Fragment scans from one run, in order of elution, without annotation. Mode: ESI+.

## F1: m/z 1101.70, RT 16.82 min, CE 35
339.25 4
391.32 3
485.29 16
486.23 9
504.24 4
607.34 9
632.33 6
647.34 22
648.26 6
665.26 100
666.28 34
745.29 4
834.28 5
859.49 3
891.34 5
892.36 15
988.49 4
1043.42 31
1044.42 6
1083.58 22
1084.57 10

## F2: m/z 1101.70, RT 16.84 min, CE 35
339.14 6
485.28 13
486.22 9
504.25 4
514.30 3
607.34 8
632.33 4
647.27 22
648.39 7
665.23 100
666.20 30
745.26 4
834.23 6
859.36 3
891.59 6
892.46 16
1043.42 32
1044.43 7
1083.62 22
1084.63 11

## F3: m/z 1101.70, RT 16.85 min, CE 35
339.26 5
485.31 11
486.21 9
504.29 5
536.17 3
607.25 11
632.47 4
647.24 22
648.31 9
665.28 100
666.38 30
745.39 4
834.23 6
891.52 7
892.36 13
893.31 4
970.43 3
1043.41 37
1044.52 12
1083.53 21
1084.61 11

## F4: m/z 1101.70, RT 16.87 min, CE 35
339.20 4
391.20 4
485.23 13
486.19 12
504.24 4
607.25 10
647.30 21
648.27 7
665.27 100
666.32 31
745.27 4
746.11 3
834.48 5
891.36 4
892.39 12
988.52 4
1043.40 30
1044.50 6
1083.56 22
1084.67 10

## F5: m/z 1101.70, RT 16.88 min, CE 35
339.23 4
485.33 12
486.27 8
504.26 3
607.22 10
608.38 4
632.44 3
647.26 24
648.27 7
665.31 100
666.39 26
745.29 4
834.24 5
891.36 6
892.34 13
970.47 4
1043.36 33
1044.51 7
1083.57 23
1084.56 12

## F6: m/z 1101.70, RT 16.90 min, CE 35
339.15 6
485.36 14
486.28 8
504.35 3
514.32 3
607.24 9
632.25 5
647.28 20
648.37 6
665.25 100
666.32 29
834.10 6
859.32 5
891.41 4
892.32 14
1043.46 33
1044.58 8
1083.60 20
1084.63 16

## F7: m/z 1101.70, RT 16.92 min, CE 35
339.22 4
485.30 13
486.37 6
504.29 4
536.32 4
598.28 3
607.27 10
632.38 5
647.26 24
648.35 6
665.25 100
666.35 26
745.29 5
834.22 4
859.37 4
891.47 5
892.33 11
893.50 3
988.45 6
1043.35 34
1044.40 6
1083.53 22
1084.63 12

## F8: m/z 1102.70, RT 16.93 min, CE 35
339.09 5
485.23 13
486.10 13
504.21 5
598.30 4
607.28 9
632.37 4
647.26 24
648.27 9
665.22 100
666.21 42
667.29 4
745.38 6
834.41 6
859.41 5
891.69 7
892.42 11
893.31 8
1043.41 28
1044.38 21
1045.31 4
1083.52 20
1084.55 14
1085.69 5

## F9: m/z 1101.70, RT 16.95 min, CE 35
339.13 6
391.31 3
485.31 17
486.21 10
487.28 3
504.15 4
536.40 4
607.29 9
632.29 4
637.27 3
647.26 25
648.32 8
665.30 100
666.32 32
745.40 5
834.31 4
891.58 6
892.35 9
893.33 3
988.69 4
1043.38 33
1044.66 8
1083.60 27
1084.74 10

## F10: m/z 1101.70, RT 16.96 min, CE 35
339.23 10
485.30 11
486.29 10
504.21 5
607.32 11
632.05 3
647.24 21
648.42 9
665.28 100
666.33 26
834.24 3
891.58 4
892.37 11
893.37 4
1043.44 33
1044.49 7
1083.58 22
1084.60 8

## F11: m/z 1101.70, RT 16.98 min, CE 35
339.22 4
485.20 13
486.25 9
504.42 4
536.29 3
607.23 9
632.29 5
647.25 21
648.34 8
665.26 100
666.34 34
745.34 4
835.25 4
891.41 6
892.31 13
893.33 4
970.45 4
1043.42 29
1044.55 7
1083.59 18
1084.55 13

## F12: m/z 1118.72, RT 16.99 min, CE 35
1018.33 4
1043.44 7
1099.73 3
1101.48 100

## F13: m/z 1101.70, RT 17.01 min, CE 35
339.15 5
485.22 9
486.23 10
504.33 5
536.26 4
607.30 8
608.51 4
632.18 4
647.34 20
648.32 5
665.27 100
666.36 31
745.46 4
834.36 4
891.31 4
892.33 12
1043.45 28
1044.50 9
1083.54 23
1084.62 11

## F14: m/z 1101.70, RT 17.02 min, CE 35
339.17 3
485.35 11
486.34 7
504.31 4
598.27 4
607.33 11
632.33 4
647.29 23
648.30 6
665.29 100
666.36 29
745.30 4
834.37 4
891.33 5
892.35 15
1043.43 34
1044.38 7
1083.64 19
1084.60 13

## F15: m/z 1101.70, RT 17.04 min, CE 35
339.20 7
485.19 10
486.22 10
514.06 3
535.81 4
607.31 8
632.25 4
647.23 26
648.30 8
665.25 100
666.34 24
745.32 3
834.28 6
859.32 4
891.33 5
892.28 14
1043.35 30
1044.54 7
1083.46 22
1084.58 13

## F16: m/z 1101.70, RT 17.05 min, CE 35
339.24 7
391.28 3
485.31 15
486.25 10
504.29 6
607.33 9
632.33 5
647.30 20
648.43 8
665.28 100
666.25 25
745.32 4
834.26 4
891.57 7
892.38 13
1043.44 38
1044.51 7
1083.65 18
1084.74 11

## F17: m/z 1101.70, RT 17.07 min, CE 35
339.21 6
485.24 15
486.26 10
503.98 4
607.12 9
608.46 3
632.30 5
647.25 24
648.33 9
665.20 100
666.22 26
859.41 4
891.56 5
892.29 12
893.40 4
971.42 3
1043.34 38
1044.49 9
1083.59 22
1084.71 12

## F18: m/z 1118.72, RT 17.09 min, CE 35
1043.41 5
1058.53 3
1099.20 3
1100.95 18
1101.56 100

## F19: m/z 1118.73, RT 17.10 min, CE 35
1043.40 7
1099.46 3
1100.84 9
1101.53 100

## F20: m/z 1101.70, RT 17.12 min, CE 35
339.09 8
485.21 11
486.17 11
514.29 4
598.31 3
607.24 10
608.40 5
632.34 5
647.28 23
648.40 8
665.24 100
666.28 30
745.30 6
834.24 5
891.24 5
892.34 15
1043.41 33
1044.49 11
1083.51 22
1084.55 14

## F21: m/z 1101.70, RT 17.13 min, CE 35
339.26 5
485.34 14
486.29 12
504.16 5
514.26 5
536.12 3
598.31 3
607.29 9
647.27 23
648.41 7
665.22 100
666.33 27
745.47 4
834.30 4
891.39 6
892.39 16
988.35 3
1043.43 37
1044.45 8
1083.57 17
1084.63 11

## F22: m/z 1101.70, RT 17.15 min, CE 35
339.19 4
485.24 14
486.17 7
487.25 3
504.31 6
536.40 4
607.25 7
632.38 5
647.33 22
648.35 8
665.24 100
666.32 34
745.29 4
891.31 4
892.33 11
893.39 5
970.56 4
1043.41 31
1044.54 8
1083.54 23
1084.68 13

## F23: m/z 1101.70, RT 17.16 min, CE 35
339.32 8
485.30 11
486.29 12
514.16 3
536.17 4
598.21 3
607.30 8
647.34 24
648.26 8
665.29 100
666.36 35
745.31 5
834.43 4
859.39 4
874.57 3
891.38 5
892.32 17
971.41 3
1043.35 37
1044.53 10
1083.52 23
1084.53 14

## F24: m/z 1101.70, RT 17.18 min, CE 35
339.20 5
485.30 13
486.35 11
504.25 4
514.25 3
607.34 9
632.43 4
647.30 21
648.30 5
665.23 100
666.31 27
834.40 4
859.28 4
891.55 6
892.49 12
1043.44 33
1044.46 10
1083.60 22
1084.64 11

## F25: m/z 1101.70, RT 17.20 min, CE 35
339.11 4
485.23 15
486.11 10
504.19 5
607.24 10
608.14 3
632.37 4
647.31 20
648.24 4
665.25 100
666.26 21
834.35 5
859.33 4
891.40 4
892.32 16
1043.41 36
1044.40 5
1083.56 20
1084.61 12

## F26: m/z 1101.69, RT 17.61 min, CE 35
339.19 5
485.24 13
486.35 11
536.21 4
607.25 8
632.41 5
647.28 20
648.35 7
665.24 100
666.33 26
834.36 5
859.51 3
891.49 6
892.39 10
988.41 3
1043.40 32
1044.48 8
1083.51 21
1084.65 13

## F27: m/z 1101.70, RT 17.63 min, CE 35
339.06 6
391.32 4
485.26 12
486.25 9
504.16 4
607.20 8
632.24 4
647.28 18
648.37 7
665.21 100
666.39 24
745.38 4
834.39 4
859.31 4
892.35 12
1043.33 32
1044.50 9
1083.54 23
1084.56 13

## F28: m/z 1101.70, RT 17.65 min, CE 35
339.17 6
391.35 5
485.29 12
486.34 13
504.32 5
514.19 3
536.26 3
607.28 11
632.45 6
647.31 24
648.40 9
665.26 100
666.30 25
745.42 4
834.07 3
859.35 5
891.71 5
892.38 10
1043.44 30
1044.50 8
1083.58 24
1084.68 15

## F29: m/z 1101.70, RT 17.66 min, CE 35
339.20 4
372.23 3
391.34 4
485.40 15
486.34 12
504.18 7
514.17 4
607.26 10
632.22 4
647.25 24
648.28 6
665.25 100
666.21 26
745.26 4
834.25 6
859.42 3
891.43 6
892.34 12
893.21 3
1043.39 36
1044.45 10
1083.53 24
1084.65 9

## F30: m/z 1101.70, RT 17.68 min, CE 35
339.15 5
485.31 12
486.19 11
504.23 3
607.26 8
647.22 18
648.29 5
665.28 100
666.27 27
859.37 5
891.57 3
892.40 13
893.47 3
1043.43 29
1044.45 9
1083.54 21
1084.67 11

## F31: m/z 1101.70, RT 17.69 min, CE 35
339.32 6
485.29 11
486.33 13
504.39 4
536.34 4
607.31 11
632.23 4
647.23 26
648.35 7
665.32 100
666.35 26
834.32 4
859.41 5
891.35 4
892.26 10
893.31 4
988.59 4
1043.46 33
1044.48 7
1083.12 4
1083.77 18
1084.74 9

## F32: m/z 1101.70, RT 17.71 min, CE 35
339.26 6
485.38 13
486.30 9
504.16 4
514.38 3
536.22 3
598.61 3
607.36 9
608.33 4
632.33 4
647.23 18
648.30 8
665.24 100
666.30 26
745.46 3
834.38 4
892.39 10
970.43 3
1043.38 34
1044.52 8
1083.57 18
1084.59 13

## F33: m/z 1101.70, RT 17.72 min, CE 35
339.12 5
485.23 9
486.23 12
487.22 3
504.44 4
514.10 3
607.21 8
632.32 5
647.25 24
648.26 7
665.27 100
666.34 36
745.28 4
834.23 4
891.40 4
892.44 13
1043.44 32
1044.52 7
1083.56 25
1084.65 9

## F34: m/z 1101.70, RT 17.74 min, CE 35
339.20 5
485.33 14
486.22 11
536.27 3
598.23 3
607.42 12
632.26 3
647.29 19
648.38 6
665.27 100
666.27 26
745.26 3
834.35 5
859.30 5
891.41 3
892.36 12
1043.43 29
1044.53 9
1083.58 20
1084.67 9

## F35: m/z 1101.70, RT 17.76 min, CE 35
339.10 6
485.27 12
486.27 8
504.30 4
607.32 12
632.37 5
647.24 19
648.33 7
665.24 100
666.29 27
745.28 4
834.41 6
859.38 5
891.43 4
892.41 15
893.35 3
988.58 3
1043.42 30
1044.56 10
1083.58 26
1084.62 11

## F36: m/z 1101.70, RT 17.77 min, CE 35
339.26 5
391.26 3
485.28 15
486.30 10
536.31 4
607.28 9
632.18 5
647.26 21
648.36 7
665.33 100
666.38 27
745.28 5
834.29 4
891.53 3
892.40 12
988.51 4
1043.44 35
1044.55 7
1083.56 21
1084.63 10

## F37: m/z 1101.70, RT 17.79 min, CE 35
339.12 6
485.24 12
486.21 10
514.22 3
607.27 9
632.25 4
647.24 24
648.29 5
665.25 100
666.34 24
834.50 4
859.38 3
891.42 6
892.28 13
893.31 4
1043.37 30
1044.56 7
1083.57 22
1084.53 12

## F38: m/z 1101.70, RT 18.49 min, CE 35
339.10 7
485.28 17
486.19 11
607.39 12
632.23 4
647.23 23
648.38 7
665.27 100
666.29 25
745.50 4
834.42 4
891.44 6
892.44 13
893.57 3
988.38 3
1043.45 33
1044.42 9
1083.57 17
1084.59 12

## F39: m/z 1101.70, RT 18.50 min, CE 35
339.30 3
485.27 14
486.27 11
504.31 4
514.17 4
535.85 4
607.23 10
632.22 4
647.25 18
648.33 4
665.32 100
666.29 27
834.37 5
859.44 5
892.21 17
970.44 3
1043.42 42
1044.55 7
1083.55 20
1084.62 14

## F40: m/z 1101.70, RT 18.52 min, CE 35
339.14 5
485.24 13
486.25 10
504.18 4
514.19 4
536.26 3
607.23 10
632.27 5
647.28 21
648.30 6
665.21 100
666.31 26
745.17 4
834.40 5
859.34 4
892.33 15
1043.40 27
1044.47 9
1083.59 20
1084.55 10

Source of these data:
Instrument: LTQ-FT (Thermo Fisher Scientific)
Run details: blank injection
Dataset: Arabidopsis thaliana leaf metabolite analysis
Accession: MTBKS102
